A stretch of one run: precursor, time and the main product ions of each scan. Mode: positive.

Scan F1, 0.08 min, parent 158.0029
MZ	Intensity
78.9971	88
97.0076	371
106.9919	478
125.0025	999

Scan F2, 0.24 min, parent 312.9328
MZ	Intensity
90.9766	104
96.9221	47
104.9925	43
108.9486	75
120.0032	138
134.0188	999
164.9196	535
164.9295	86
177.0614	40
186.9129	49
186.9437	450
244.8723	35
245.0476	65
312.9346	65

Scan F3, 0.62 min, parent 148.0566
MZ	Intensity
56.9652	83
84.9598	50
88.9526	101
96.0331	131
97.0076	71
105.0386	999
114.0438	269
126.0438	43
133.0172	48
139.0515	69

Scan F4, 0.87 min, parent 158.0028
MZ	Intensity
78.9972	65
97.0076	365
106.9919	411
115.0466	193
124.0520	90
125.0025	999
128.9506	31
140.1069	79

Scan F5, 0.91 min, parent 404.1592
MZ	Intensity
133.0171	94
151.0277	31
177.0436	200
195.0539	40
203.0588	70
207.0543	32
221.0697	188
232.9283	30
247.0855	95
265.0966	52
291.0747	999
292.0778	45

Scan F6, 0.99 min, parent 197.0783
MZ	Intensity
84.9598	323
102.9702	74
112.0757	72
123.0417	84
156.9744	75
174.9850	999
179.9902	51
188.0594	116
197.0785	166

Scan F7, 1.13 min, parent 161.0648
MZ	Intensity
56.9652	117
72.9373	45
84.9598	999
90.9477	31
97.9912	31
102.9703	222
104.0306	44
113.0357	33
113.9637	246
114.9642	30
116.0017	33
117.0383	53
120.9808	107
126.0437	231
131.9742	120
134.0126	41
137.9869	36
138.0340	76
138.0439	49
139.0516	401
143.9968	104
148.0570	37
161.0646	517

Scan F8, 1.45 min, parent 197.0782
MZ	Intensity
84.9597	109
123.0417	46
156.9744	70
174.9849	999
175.0260	33
175.9554	65
179.9901	42
184.9605	38
197.0783	50

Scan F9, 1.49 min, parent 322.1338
MZ	Intensity
163.0276	32
207.0537	42
233.0699	44
277.0949	41
303.1406	999
304.1440	282
322.1323	73

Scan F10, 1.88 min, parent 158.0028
MZ	Intensity
55.9349	48
69.0701	30
78.9971	63
84.9597	47
97.0076	379
97.0648	83
106.9919	388
125.0025	999
128.9506	49
146.9612	32

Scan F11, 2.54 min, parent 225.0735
MZ	Intensity
56.9653	33
84.9599	51
151.0731	46
158.0778	35
164.0776	52
179.1549	67
184.9693	249
193.9458	44
207.1493	999
225.0737	516

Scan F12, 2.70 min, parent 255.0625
MZ	Intensity
56.9652	40
84.9598	586
98.9754	34
102.9703	84
116.9858	48
120.9809	41
134.9964	33
139.0517	36
152.0592	40
158.9279	307
161.0648	54
169.0470	98
174.0728	42
176.9383	382
183.0773	54
186.9227	142
194.9487	104
196.0853	41
204.9333	429
205.0908	66
213.9229	76
214.9173	154
222.9439	193
232.9282	999
234.0941	49
240.1048	32
250.9385	554
255.0630	71

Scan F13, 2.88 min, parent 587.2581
MZ	Intensity
145.0172	46
163.0277	207
189.0432	174
207.0539	352
233.0695	585
251.0799	281
259.0847	64
277.0952	503
303.1105	96
321.1216	163
347.1376	79
365.1486	71
391.1642	32
409.1734	31
453.2009	46
497.2263	94
541.2527	999
542.2555	97

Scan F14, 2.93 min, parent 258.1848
MZ	Intensity
56.9642	34
84.9584	191
84.9641	25
102.9689	32
189.0797	50
199.1114	31
201.1273	46
207.0906	44
207.1543	23
217.0748	110
230.9302	30
234.9515	640
235.0852	224
235.9507	55
248.9401	67
252.9618	35
258.1851	999

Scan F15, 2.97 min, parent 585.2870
MZ	Intensity
207.0541	10
233.0693	20
251.0794	9
277.0960	11
485.3019	13
526.2900	18
527.2925	11
585.2893	999

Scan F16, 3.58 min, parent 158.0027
MZ	Intensity
78.9971	69
97.0076	383
106.9919	426
125.0024	999

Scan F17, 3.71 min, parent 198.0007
MZ	Intensity
106.9919	90
125.0024	204
156.9742	78
158.0028	106
174.9848	999
175.0267	55
176.0131	57
179.9901	46
198.0007	387

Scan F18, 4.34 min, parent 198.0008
MZ	Intensity
97.0076	56
106.9919	162
125.0025	372
156.9743	82
158.0029	201
174.9849	999
176.0134	118
179.9902	48
198.0008	417

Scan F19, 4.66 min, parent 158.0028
MZ	Intensity
78.9971	92
97.0076	390
106.9919	484
125.0025	999

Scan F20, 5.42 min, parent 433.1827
MZ	Intensity
171.1379	32
323.1290	103
341.1401	82
351.1277	61
369.1401	78
378.1462	58
387.1512	658
387.6524	49
388.1542	65
405.1618	999
406.1650	93
423.1722	100
428.1776	46

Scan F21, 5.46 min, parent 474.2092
MZ	Intensity
351.1275	45
369.1397	35
387.1510	321
405.1617	999
406.1648	68
410.1667	50
423.1720	92
428.1772	140

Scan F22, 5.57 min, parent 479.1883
MZ	Intensity
81.0700	32
89.0597	43
95.0856	37
133.1011	39
203.1797	38
351.1281	48
369.1393	42
387.1512	475
388.1540	44
391.1446	129
392.1478	52
405.1619	999
406.1650	88
409.1552	296
410.1609	154
423.1728	105
428.1774	114

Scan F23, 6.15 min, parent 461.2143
MZ	Intensity
57.0697	42
71.0851	31
89.0597	92
133.0861	46
271.1149	33
357.1886	40
379.1595	101
397.1720	176
406.1776	93
406.6780	37
415.1829	999
415.6841	31
416.1868	85
429.2609	30
433.1934	932
434.1971	89
438.1990	34
451.2039	95
456.2092	35

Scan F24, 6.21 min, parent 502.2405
MZ	Intensity
379.1590	77
397.1715	99
415.1827	657
416.1858	48
433.1933	999
434.1964	82
438.1982	55
451.2036	84
456.2090	102

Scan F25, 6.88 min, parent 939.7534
MZ	Intensity
321.2098	361
339.2209	999
340.2241	51
357.2315	769
358.2348	41
375.2420	69
639.4876	286
640.4911	30

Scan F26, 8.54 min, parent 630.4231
MZ	Intensity
287.1450	12
305.1562	76
306.1605	14
319.1358	67
320.1411	13
345.1524	25
363.1627	365
364.1661	100
571.4181	136
572.4216	93
630.4272	999

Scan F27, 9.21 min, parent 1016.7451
MZ	Intensity
199.1691	123
227.2005	999
228.2038	44
255.2315	110

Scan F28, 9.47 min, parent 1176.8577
MZ	Intensity
57.0705	46
71.0860	32
81.0700	37
85.1015	39
89.0598	86
95.0856	47
133.0861	39
199.1692	422
227.2008	999
228.2040	65
255.2318	981
256.2358	37
283.2629	383

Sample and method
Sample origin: Homo sapiens
Instrument: Q Exactive
Study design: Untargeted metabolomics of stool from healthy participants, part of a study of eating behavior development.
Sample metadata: method: C18 RP-UHPLC, Q Exactive, positive mode; clinical group: healthy; extract: ethanol-water (9:1); material: stool
Title: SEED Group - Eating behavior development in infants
